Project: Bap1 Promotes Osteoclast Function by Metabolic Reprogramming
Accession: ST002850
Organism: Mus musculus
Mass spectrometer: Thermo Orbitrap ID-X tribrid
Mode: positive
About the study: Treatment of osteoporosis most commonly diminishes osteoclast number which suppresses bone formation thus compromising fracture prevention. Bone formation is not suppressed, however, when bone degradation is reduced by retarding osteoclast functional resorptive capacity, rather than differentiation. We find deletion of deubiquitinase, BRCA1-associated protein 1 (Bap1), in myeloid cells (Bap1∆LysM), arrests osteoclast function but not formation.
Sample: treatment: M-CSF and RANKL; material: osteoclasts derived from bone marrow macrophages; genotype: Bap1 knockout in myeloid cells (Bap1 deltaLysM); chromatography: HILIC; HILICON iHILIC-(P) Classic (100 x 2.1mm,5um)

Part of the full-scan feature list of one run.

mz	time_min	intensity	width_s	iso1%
400.244	8.14	2.1e4	67	-
153.289	8.14	2.1e4	9	-
153.291	8.14	2.0e4	7	-
479.290	8.14	1.9e4	7	34
68.351	8.14	1.6e4	7	-
870.309	8.14	1.5e4	14	-
68.350	8.14	1.5e4	7	-
87.092	8.14	1.3e4	31	-
123.092	8.14	1.1e4	102	-
194.118	8.14	1.0e4	55	-
99.075	8.14	1.0e4	68	-
103.955	8.14	8.7e3	74	-
833.089	8.14	6.9e3	11	-
87.055	8.14	6.0e3	12	-
635.141	8.17	1.5e5	12	23
353.211	8.17	1.1e5	12	-
556.138	8.17	7.8e4	9	16
472.282	8.17	5.7e4	10	40
401.236	8.17	4.1e4	14	44
486.285	8.17	3.7e4	14	41
338.065	8.17	3.4e4	9	-
410.233	8.17	2.9e4	14	57
613.197	8.17	2.2e4	9	-
708.367	8.17	1.9e4	11	-
112.087	8.17	1.8e4	16	-
145.134	8.17	1.7e4	20	-
822.761	8.17	1.7e4	7	-
583.848	8.17	1.4e4	9	-
149.082	8.17	1.2e4	110	-
906.482	8.17	1.2e4	7	-
136.087	8.17	1.0e4	95	-
397.102	8.17	9.6e3	9	-
651.116	8.17	6.9e3	9	-
789.123	8.19	8.8e4	11	19
351.224	8.19	6.5e4	18	32
397.261	8.19	3.5e4	18	30
356.076	8.22	1.6e5	9	13
355.019	8.22	4.7e4	9	-
612.128	8.22	2.2e4	11	-
949.212	8.22	1.3e4	9	-
161.128	8.22	1.2e4	12	-
811.103	8.22	9.8e3	9	-
308.696	8.22	9.0e3	18	-
444.380	8.22	8.7e3	7	-
279.686	8.25	4.9e4	11	33
948.459	8.25	3.9e4	9	-
353.713	8.25	3.0e4	16	-
317.674	8.25	1.8e4	15	-
419.256	8.25	1.0e4	11	-
993.304	8.29	6.5e4	9	37
993.906	8.29	4.8e4	9	-
173.479	8.29	2.9e4	24	-
447.251	8.29	1.3e4	16	-
300.701	8.29	1.3e4	18	-
619.192	8.29	9.6e3	19	-
710.508	8.32	1.7e5	11	-
621.444	8.32	1.6e5	11	-
621.194	8.32	1.5e5	9	57
827.755	8.32	1.3e5	11	-
621.569	8.32	1.1e5	9	-
641.155	8.32	8.8e4	9	30
993.505	8.32	7.2e4	7	-
104.105	8.32	6.3e4	11	-
993.704	8.32	5.8e4	13	-
621.820	8.32	4.2e4	9	-
621.068	8.32	3.5e4	13	28
994.105	8.32	3.4e4	13	-
993.104	8.32	3.2e4	9	-
104.105	8.32	2.6e4	11	-
621.945	8.32	2.0e4	7	-
703.792	8.32	1.5e4	9	-
78.881	8.32	1.4e4	7	-
486.297	8.32	1.2e4	13	-
699.358	8.32	1.1e4	7	-
699.927	8.32	1.1e4	13	-
78.882	8.32	1.1e4	7	-
619.569	8.32	9.2e3	7	-
302.146	8.32	8.5e3	7	-
126.022	8.32	7.9e3	11	-
432.264	8.35	2.0e4	11	-
239.139	8.35	1.5e4	132	-
703.646	8.35	1.3e4	9	-
584.133	8.35	1.2e4	9	-
703.360	8.35	1.2e4	13	-
701.641	8.35	1.1e4	21	-
857.417	8.35	1.1e4	9	-
164.067	8.35	1.0e4	45	-
95.086	8.35	6.2e3	47	-
256.030	8.38	7.1e4	11	-
375.224	8.38	6.7e4	11	21
123.040	8.38	3.4e4	32	-
274.041	8.38	2.8e4	9	-
188.116	8.38	2.6e4	9	-
419.560	8.38	1.5e4	15	52
707.931	8.38	1.5e4	9	-
390.968	8.38	1.5e4	9	-
215.016	8.38	1.5e4	9	-
165.051	8.38	1.2e4	13	-
707.497	8.38	1.2e4	9	-
202.109	8.38	1.1e4	104	-
258.028	8.38	1.1e4	9	-
338.342	8.38	9.5e3	13	-
236.998	8.38	8.6e3	11	-
623.193	8.41	3.4e4	13	42
365.049	8.41	1.9e4	9	-
996.903	8.41	1.8e4	9	-
606.085	8.41	1.7e4	11	-
996.704	8.41	1.5e4	11	-
139.018	8.41	1.1e4	19	-
712.220	8.44	1.7e5	9	-
712.363	8.44	1.4e5	11	-
712.077	8.44	1.1e5	9	15
712.506	8.44	1.0e5	9	-
392.551	8.44	1.0e5	13	57
830.755	8.44	7.6e4	9	68
575.133	8.44	7.3e4	9	22
830.588	8.44	6.9e4	9	101
711.933	8.44	5.3e4	11	58
712.792	8.44	5.3e4	9	-
712.649	8.44	5.2e4	11	-
623.318	8.44	5.0e4	9	-
623.443	8.44	4.8e4	7	-
623.569	8.44	3.9e4	7	-
194.085	8.44	3.8e4	78	-
226.155	8.44	2.6e4	19	-
619.996	8.44	2.5e4	11	-
831.423	8.44	2.2e4	9	-
830.420	8.44	2.2e4	15	-
466.014	8.44	1.3e4	9	-
89.071	8.44	9.6e3	11	-
177.096	8.44	7.2e3	38	-
135.067	8.44	7.0e3	62	-
179.107	8.44	6.4e3	78	-
168.077	8.44	5.1e3	26	-
502.002	8.47	1.3e5	9	-
438.246	8.47	5.4e4	13	67
831.089	8.47	4.7e4	11	-
306.075	8.47	4.0e4	9	-
506.945	8.47	3.9e4	11	24
523.972	8.47	2.3e4	11	-
524.956	8.47	1.9e4	7	-
660.940	8.47	1.9e4	9	-
506.958	8.47	1.3e4	7	-
547.972	8.47	1.0e4	7	-
239.149	8.47	9.8e3	202	-
468.776	8.47	8.6e3	15	-
265.112	8.50	1.1e5	17	11
122.071	8.50	5.1e4	26	-
144.048	8.50	2.1e4	19	-
172.144	8.50	1.9e4	25	-
100.112	8.50	1.8e4	15	-
98.984	8.50	1.3e4	40	-
383.218	8.50	9.2e3	55	-
181.122	8.50	5.7e3	96	-
126.091	8.50	4.9e3	8	-
131.082	8.53	7.4e3	28	-
178.975	8.53	6.6e3	76	-
195.138	8.53	5.0e3	50	-
258.978	8.53	4.4e3	15	-
726.845	8.57	1.0e4	29	-
318.049	8.57	9.8e3	11	-
153.091	8.57	6.5e3	48	-
143.118	8.57	6.4e3	25	-
409.233	8.57	5.5e3	19	-
102.128	8.60	9.4e4	25	-
528.899	8.60	3.9e4	36	-
656.165	8.60	2.5e4	9	-
236.938	8.60	2.1e4	130	-
134.118	8.60	1.8e4	17	-
552.845	8.60	1.7e4	34	-
171.149	8.60	1.5e4	17	-
704.863	8.60	1.4e4	25	-
144.102	8.60	1.3e4	11	-
300.278	8.60	1.2e4	33	-
433.574	8.60	1.1e4	9	-
191.104	8.60	1.1e4	96	-
212.188	8.60	1.0e4	32	-
261.194	8.60	9.3e3	10	-
655.104	8.60	8.1e3	9	-
244.191	8.60	7.4e3	116	-
377.948	8.60	7.1e3	30	-
259.975	8.60	6.3e3	31	-
348.070	8.60	6.3e3	19	-
133.076	8.60	5.4e3	34	-
123.055	8.63	1.5e5	28	-
88.112	8.63	8.4e4	13	-
550.881	8.63	2.8e4	105	-
205.155	8.63	2.6e4	13	-
239.967	8.63	2.4e4	88	-
104.110	8.63	1.6e4	9	-
114.091	8.63	1.5e4	45	-
202.968	8.63	8.9e3	96	-
393.908	8.63	5.9e3	53	-
169.086	8.63	5.5e3	109	-
121.076	8.63	4.5e3	82	-
146.980	8.66	1.3e5	50	6
104.109	8.66	3.4e4	19	-
476.278	8.66	3.0e4	19	42
278.694	8.66	1.1e4	27	-
111.080	8.66	1.0e4	46	-
325.672	8.66	9.2e3	10	-
437.753	8.66	7.9e3	15	-
69.045	8.66	6.0e3	82	-
141.091	8.66	5.8e3	25	-
186.112	8.66	5.6e3	98	-
115.087	8.69	1.3e5	30	-
604.384	8.69	3.6e4	8	-
193.998	8.69	3.5e4	199	-
258.663	8.69	1.7e4	11	39
159.113	8.69	1.3e4	197	-
602.825	8.69	1.3e4	11	69
373.878	8.69	1.1e4	11	-
374.905	8.69	1.0e4	44	-
324.701	8.69	7.3e3	21	-
728.809	8.69	6.0e3	50	-
479.277	8.69	5.7e3	15	-
362.235	8.69	4.7e3	17	-
80.049	8.69	4.6e3	25	-
483.992	8.72	9.2e4	10	-
158.961	8.72	3.5e4	120	-
505.961	8.72	3.2e4	10	-
257.978	8.72	2.7e4	124	-
173.479	8.72	1.8e4	17	-
280.994	8.72	1.7e4	73	-
401.883	8.72	1.1e4	10	48
659.956	8.72	9.7e3	8	-
99.092	8.72	8.5e3	21	-
680.480	8.72	8.2e3	38	-
141.102	8.72	6.3e3	19	-
109.101	8.72	6.1e3	17	-
194.118	8.72	6.0e3	48	-
158.081	8.72	4.2e3	19	-
138.091	8.76	1.6e5	19	-
279.198	8.76	4.1e4	19	26
195.092	8.76	2.8e4	38	-
294.682	8.76	9.8e3	17	-
570.288	8.76	8.3e3	10	-
246.181	8.76	7.7e3	10	-
299.004	8.76	7.1e3	74	-
472.270	8.76	6.6e3	11	86
103.131	8.76	6.4e3	38	-
505.974	8.76	6.1e3	8	-
520.772	8.76	5.9e3	11	-
146.118	8.76	5.8e3	57	-
177.975	8.76	5.3e3	44	-
193.134	8.76	4.6e3	34	-
136.112	8.76	3.7e3	11	-
198.185	8.76	3.2e3	10	-
136.087	8.79	8.4e3	96	-
411.918	8.79	8.2e3	103	-
103.955	8.79	7.7e3	67	-
271.686	8.79	6.4e3	23	-
169.097	8.79	6.4e3	88	-
596.852	8.79	6.2e3	30	-
153.102	8.79	5.6e3	15	-
100.024	8.79	5.3e3	19	-
168.066	8.79	5.0e3	23	-
125.038	8.79	4.2e3	13	-
150.066	8.79	3.7e3	29	-
206.152	8.82	6.0e4	11	25
108.068	8.82	7.6e3	42	-
301.193	8.82	4.8e3	17	-
123.055	8.85	1.4e5	19	-
124.087	8.85	6.5e4	13	-
153.066	8.85	5.6e3	25	-
536.885	8.85	4.5e3	17	-
99.044	8.85	4.1e3	25	-
313.176	8.85	4.1e3	19	-
311.185	8.85	2.9e3	21	-
104.107	8.88	1.5e5	13	-
73.076	8.88	2.1e4	36	-
117.066	8.88	1.3e4	91	-
316.198	8.88	7.7e3	13	-
127.050	8.88	6.9e3	50	-
222.656	8.88	4.2e3	15	-
135.092	8.88	3.9e3	23	-
175.098	8.88	3.3e3	11	-
428.902	8.91	1.6e4	15	59
489.262	8.91	8.4e3	11	-
220.118	8.91	4.1e3	17	-
137.065	8.91	4.0e3	17	-
269.211	8.91	4.0e3	10	-
529.091	8.95	2.7e4	11	-
757.005	8.95	1.8e4	10	-
529.291	8.95	1.3e4	11	-
189.135	8.95	9.6e3	33	-
164.128	8.95	9.2e3	17	-
778.988	8.95	7.0e3	8	-
237.911	8.95	5.3e3	27	-
307.685	8.95	5.3e3	10	-
460.881	8.95	3.8e3	17	-
598.068	8.98	1.4e5	11	17
405.010	8.98	6.3e4	11	-
175.144	8.98	3.8e4	13	-
170.118	8.98	2.9e4	328	-
344.721	8.98	2.7e4	17	-
581.042	8.98	2.3e4	11	-
603.024	8.98	1.6e4	10	-
312.179	8.98	1.1e4	8	-
366.716	8.98	8.9e3	10	-
188.070	8.98	5.9e3	63	-
262.238	8.98	5.1e3	111	-
156.102	8.98	4.0e3	17	-
161.096	8.98	3.9e3	19	-
142.086	8.98	3.8e3	21	-
115.087	9.01	1.4e5	19	-
321.913	9.01	1.5e4	29	-
141.114	9.01	1.1e4	8	-
300.197	9.01	7.1e3	10	-
762.093	9.01	6.5e3	10	-
211.133	9.01	4.8e3	21	-
140.071	9.01	3.3e3	15	-
146.980	9.04	1.5e5	19	-
117.102	9.04	1.3e5	15	4
102.128	9.04	8.2e4	25	-
100.076	9.04	6.3e4	21	-
76.076	9.04	5.4e4	23	-
372.071	9.04	3.8e4	12	-
499.080	9.04	2.9e4	10	19
828.256	9.04	9.5e3	10	-
478.767	9.04	4.1e3	13	-
918.226	9.07	9.5e3	10	-
323.206	9.07	7.4e3	21	-
125.090	9.07	5.3e3	56	-
629.245	9.07	5.2e3	12	-
643.098	9.07	4.7e3	8	-
459.617	9.11	6.4e4	10	35
301.152	9.11	9.0e3	12	-
148.087	9.11	8.3e3	86	-
108.056	9.11	7.5e3	111	-
368.228	9.11	5.9e3	12	-
674.723	9.11	5.8e3	38	-
415.886	9.11	5.3e3	23	-
203.150	9.14	9.6e4	6	-
523.998	9.14	7.8e4	10	13
563.978	9.14	1.4e4	10	-
545.967	9.14	1.3e4	12	-
614.773	9.14	8.8e3	23	-
310.187	9.14	7.2e3	10	-
354.939	9.14	6.0e3	116	-
562.994	9.14	5.4e3	10	-
150.103	9.14	4.8e3	15	-
137.107	9.14	4.7e3	84	-
209.154	9.14	4.2e3	40	-
204.138	9.14	3.7e3	23	-
349.209	9.17	1.2e4	15	-
378.114	9.17	6.6e3	8	-
173.082	9.17	4.8e3	36	-
133.075	9.17	4.2e3	13	-
116.037	9.17	3.9e3	13	-
151.626	9.20	4.9e4	6	20
434.985	9.20	6.5e3	8	-
616.827	9.20	2.9e3	23	-
341.003	9.23	3.2e4	10	-
127.087	9.23	1.9e4	91	-
309.190	9.23	8.9e3	23	-
185.092	9.23	6.8e3	31	-
173.128	9.23	5.6e3	27	-
154.086	9.23	4.6e3	44	-
434.855	9.23	3.0e3	13	-
258.110	9.27	1.1e5	10	-
254.161	9.27	5.1e4	23	11
126.022	9.27	3.7e4	8	-
613.159	9.27	2.3e4	10	-
148.060	9.27	1.9e4	8	-
184.073	9.27	1.7e4	11	-
348.070	9.27	1.7e4	12	-
147.076	9.27	1.6e4	15	-
428.037	9.27	1.4e4	12	-
314.692	9.27	1.3e4	10	-
162.112	9.27	1.1e4	10	-
125.082	9.27	9.1e3	147	-
129.066	9.27	8.7e3	73	-
349.713	9.27	5.9e3	17	-
188.128	9.27	5.7e3	63	-
115.050	9.27	5.0e3	34	-
102.091	9.27	4.8e3	40	-
283.175	9.27	4.8e3	104	-
143.118	9.27	4.4e3	15	-
134.096	9.27	3.4e3	19	-
114.066	9.30	8.3e4	23	5
124.087	9.30	7.2e4	59	-
572.863	9.30	1.8e4	107	-
130.050	9.30	1.5e4	19	-
145.986	9.30	1.5e4	197	-
432.238	9.30	7.2e3	44	-
87.092	9.30	6.9e3	80	-
101.060	9.30	5.5e3	36	-
203.183	9.30	5.3e3	194	-
338.342	9.30	4.7e3	42	-
572.850	9.30	4.5e3	29	-
328.696	9.33	3.8e4	13	34
340.719	9.33	1.3e4	21	-
145.097	9.33	7.7e3	65	-
748.827	9.33	7.6e3	77	-
151.061	9.33	6.7e3	133	-
103.087	9.33	6.1e3	33	-
906.760	9.33	5.6e3	27	-
141.102	9.33	5.4e3	21	-
460.880	9.33	4.9e3	27	-
